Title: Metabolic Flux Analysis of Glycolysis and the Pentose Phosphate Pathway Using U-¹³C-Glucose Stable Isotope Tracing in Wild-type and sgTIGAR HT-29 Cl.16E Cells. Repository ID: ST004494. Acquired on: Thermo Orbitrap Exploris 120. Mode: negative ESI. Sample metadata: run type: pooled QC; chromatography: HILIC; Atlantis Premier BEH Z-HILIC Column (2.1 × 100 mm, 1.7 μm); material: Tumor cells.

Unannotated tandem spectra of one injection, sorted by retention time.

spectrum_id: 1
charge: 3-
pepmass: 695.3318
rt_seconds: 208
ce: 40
mzs: [54.9634, 201.0721, 202.0788, 203.0871, 207.7642, 265.2461, 283.4282, 606.8687, 670.6094, 1730.8994]
intensities: [0.04, 0.28, 1.00, 0.80, 0.04, 0.04, 0.04, 0.05, 0.04, 0.04]

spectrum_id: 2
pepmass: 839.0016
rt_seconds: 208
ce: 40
mzs: [201.0719, 202.0788, 203.0870, 221.0215, 299.1234]
intensities: [0.29, 1.00, 0.79, 0.03, 0.03]

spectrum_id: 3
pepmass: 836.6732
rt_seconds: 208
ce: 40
mzs: [201.0712, 202.0788, 203.0872, 606.8514, 714.0184]
intensities: [0.29, 1.00, 0.79, 0.04, 0.04]

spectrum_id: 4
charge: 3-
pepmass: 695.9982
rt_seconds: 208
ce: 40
mzs: [97.7603, 142.9729, 201.0718, 202.0788, 203.0511, 203.0869, 329.4833, 338.0013, 1733.1963]
intensities: [0.03, 0.03, 0.25, 1.00, 0.03, 0.74, 0.03, 0.04, 0.04]

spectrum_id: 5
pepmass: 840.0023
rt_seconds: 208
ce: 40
mzs: [118.9492, 145.9006, 201.0724, 202.0582, 202.0788, 203.0872, 236.9669]
intensities: [0.03, 0.03, 0.28, 0.02, 1.00, 0.80, 0.03]

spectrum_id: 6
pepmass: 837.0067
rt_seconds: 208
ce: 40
mzs: [94.9245, 201.0710, 202.0788, 203.0866, 270.8665, 576.5892]
intensities: [0.04, 0.35, 0.96, 1.00, 0.04, 0.04]

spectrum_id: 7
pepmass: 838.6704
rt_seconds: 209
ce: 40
mzs: [63.0589, 142.9745, 201.0720, 202.0788, 202.1029, 203.0866, 225.9874, 622.5687]
intensities: [0.03, 0.03, 0.26, 1.00, 0.04, 0.81, 0.03, 0.03]

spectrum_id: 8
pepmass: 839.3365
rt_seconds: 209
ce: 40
mzs: [141.8691, 142.9730, 201.0709, 202.0788, 202.1028, 203.0871, 409.3561, 692.1683, 732.0551]
intensities: [0.03, 0.03, 0.27, 1.00, 0.05, 0.82, 0.03, 0.03, 0.03]

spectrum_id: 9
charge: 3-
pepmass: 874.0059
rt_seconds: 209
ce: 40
mzs: [201.0713, 201.6321, 202.0788, 202.9772, 203.0875, 374.9373, 816.6226, 1155.4808, 2200.9097, 2427.8108]
intensities: [0.27, 0.03, 1.00, 0.04, 0.77, 0.03, 0.04, 0.04, 0.04, 0.05]

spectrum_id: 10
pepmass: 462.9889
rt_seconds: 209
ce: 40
mzs: [72.9435, 92.9631, 127.9310, 195.9765, 201.0714, 202.0788, 202.9795, 203.0867]
intensities: [0.05, 0.04, 0.03, 0.04, 0.32, 1.00, 0.06, 0.96]

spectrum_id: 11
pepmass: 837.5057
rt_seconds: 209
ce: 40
mzs: [70.9464, 96.9120, 201.0712, 202.0559, 202.0788, 203.0871, 497.2815, 791.6461]
intensities: [0.05, 0.03, 0.29, 0.07, 1.00, 0.81, 0.04, 0.04]

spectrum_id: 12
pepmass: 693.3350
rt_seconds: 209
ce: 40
mzs: [60.9754, 157.8356, 201.0712, 202.0788, 203.0869, 206.9464, 239.9102, 248.8055, 316.1659, 333.3807]
intensities: [0.03, 0.02, 0.25, 1.00, 0.74, 0.03, 0.02, 0.02, 0.03, 0.02]

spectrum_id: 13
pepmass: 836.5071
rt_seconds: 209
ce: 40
mzs: [126.0754, 140.9766, 142.9733, 201.0719, 202.0788, 203.0872]
intensities: [0.03, 0.03, 0.04, 0.24, 1.00, 0.86]

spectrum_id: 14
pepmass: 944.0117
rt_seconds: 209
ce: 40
mzs: [70.9466, 201.0721, 202.0788, 202.9782, 203.0869]
intensities: [0.04, 0.30, 1.00, 0.04, 0.92]

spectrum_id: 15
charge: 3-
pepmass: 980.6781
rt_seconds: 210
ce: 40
mzs: [201.0714, 202.0788, 202.1029, 203.0870, 627.3479, 917.8005, 1405.7610, 1407.7305, 2201.3242, 2428.0291]
intensities: [0.25, 1.00, 0.04, 0.86, 0.04, 0.04, 0.04, 0.04, 0.04, 0.05]

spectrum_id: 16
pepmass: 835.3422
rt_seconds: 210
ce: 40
mzs: [201.0716, 202.0788, 203.0875, 813.5296]
intensities: [0.26, 1.00, 0.89, 0.03]

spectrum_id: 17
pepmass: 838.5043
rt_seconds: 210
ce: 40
mzs: [70.9567, 142.9725, 201.0713, 202.0788, 202.9772, 203.0872, 486.1296, 499.6592]
intensities: [0.03, 0.04, 0.30, 1.00, 0.03, 0.78, 0.03, 0.03]

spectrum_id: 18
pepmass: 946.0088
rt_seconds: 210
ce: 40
mzs: [142.9733, 201.0715, 202.0788, 203.0870, 660.6117, 715.8162, 935.1855]
intensities: [0.03, 0.27, 1.00, 0.77, 0.03, 0.03, 0.03]

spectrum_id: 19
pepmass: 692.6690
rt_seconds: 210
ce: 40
mzs: [83.8998, 201.0716, 202.0788, 202.9765, 203.0873, 311.8843, 312.6718, 409.4313, 470.7883, 550.5742]
intensities: [0.03, 0.27, 1.00, 0.03, 0.63, 0.03, 0.03, 0.03, 0.03, 0.03]

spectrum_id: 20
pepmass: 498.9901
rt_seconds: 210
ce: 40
mzs: [70.9459, 87.9733, 138.8876, 140.9762, 142.9736, 201.0718, 202.0585, 202.0788, 203.0873]
intensities: [0.04, 0.05, 0.03, 0.03, 0.04, 0.27, 0.02, 1.00, 0.86]

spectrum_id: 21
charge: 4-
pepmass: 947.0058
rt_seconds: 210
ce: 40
mzs: [64.0249, 201.0716, 202.0788, 203.0498, 203.0869, 251.4792, 547.4053, 963.0254, 2189.6543, 2427.6604]
intensities: [0.03, 0.30, 1.00, 0.04, 0.81, 0.03, 0.03, 0.03, 0.04, 0.06]

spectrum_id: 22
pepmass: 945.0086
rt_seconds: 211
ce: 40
mzs: [62.0679, 70.9461, 99.0235, 201.0712, 202.0547, 202.0788, 203.0869, 373.9798, 518.2563]
intensities: [0.03, 0.05, 0.03, 0.29, 0.02, 1.00, 0.76, 0.03, 0.03]

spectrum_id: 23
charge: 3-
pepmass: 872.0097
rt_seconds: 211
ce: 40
mzs: [57.8920, 61.9810, 97.7633, 126.9882, 197.2602, 201.0719, 202.0537, 202.0788, 203.0870, 973.3693]
intensities: [0.03, 0.04, 0.03, 0.03, 0.03, 0.28, 0.04, 1.00, 0.91, 0.03]

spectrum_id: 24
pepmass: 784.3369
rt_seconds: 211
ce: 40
mzs: [122.8633, 160.1385, 166.8758, 201.0721, 202.0788, 202.1032, 203.0872, 254.9587, 484.7684, 524.9007]
intensities: [0.03, 0.03, 0.04, 0.31, 1.00, 0.06, 0.98, 0.03, 0.05, 0.04]

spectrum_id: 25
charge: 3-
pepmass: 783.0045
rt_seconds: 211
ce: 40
mzs: [201.0715, 202.0788, 203.0868, 314.8624, 410.3925, 720.0307, 775.3675, 1167.3351, 1938.7510, 2195.4805]
intensities: [0.30, 1.00, 0.85, 0.04, 0.04, 0.03, 0.04, 0.04, 0.03, 0.04]

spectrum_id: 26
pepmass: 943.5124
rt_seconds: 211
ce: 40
mzs: [70.9461, 201.0712, 202.0788, 203.0871, 375.9533, 880.4537]
intensities: [0.08, 0.37, 0.97, 1.00, 0.04, 0.04]

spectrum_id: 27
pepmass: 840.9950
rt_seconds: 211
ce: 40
mzs: [62.9016, 134.0391, 201.0715, 202.0788, 203.0867, 238.2292, 241.8132, 254.9919, 508.5434]
intensities: [0.03, 0.03, 0.35, 1.00, 0.79, 0.03, 0.03, 0.03, 0.03]

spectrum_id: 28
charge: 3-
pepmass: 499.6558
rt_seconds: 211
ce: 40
mzs: [63.2661, 95.7923, 140.9768, 160.9659, 201.0718, 202.0788, 202.1027, 203.0871, 246.9407, 1413.6014]
intensities: [0.03, 0.03, 0.04, 0.03, 0.30, 1.00, 0.05, 0.89, 0.03, 0.03]

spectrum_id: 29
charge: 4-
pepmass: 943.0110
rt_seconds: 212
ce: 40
mzs: [70.9467, 76.9614, 201.0716, 202.0539, 202.0788, 202.9787, 203.0872, 606.8599, 1268.9001, 2427.3108]
intensities: [0.03, 0.03, 0.26, 0.03, 1.00, 0.03, 0.78, 0.04, 0.03, 0.04]

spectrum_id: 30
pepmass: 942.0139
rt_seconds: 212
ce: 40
mzs: [201.0720, 202.0788, 203.0872, 229.0524, 879.6028]
intensities: [0.29, 1.00, 0.92, 0.03, 0.03]
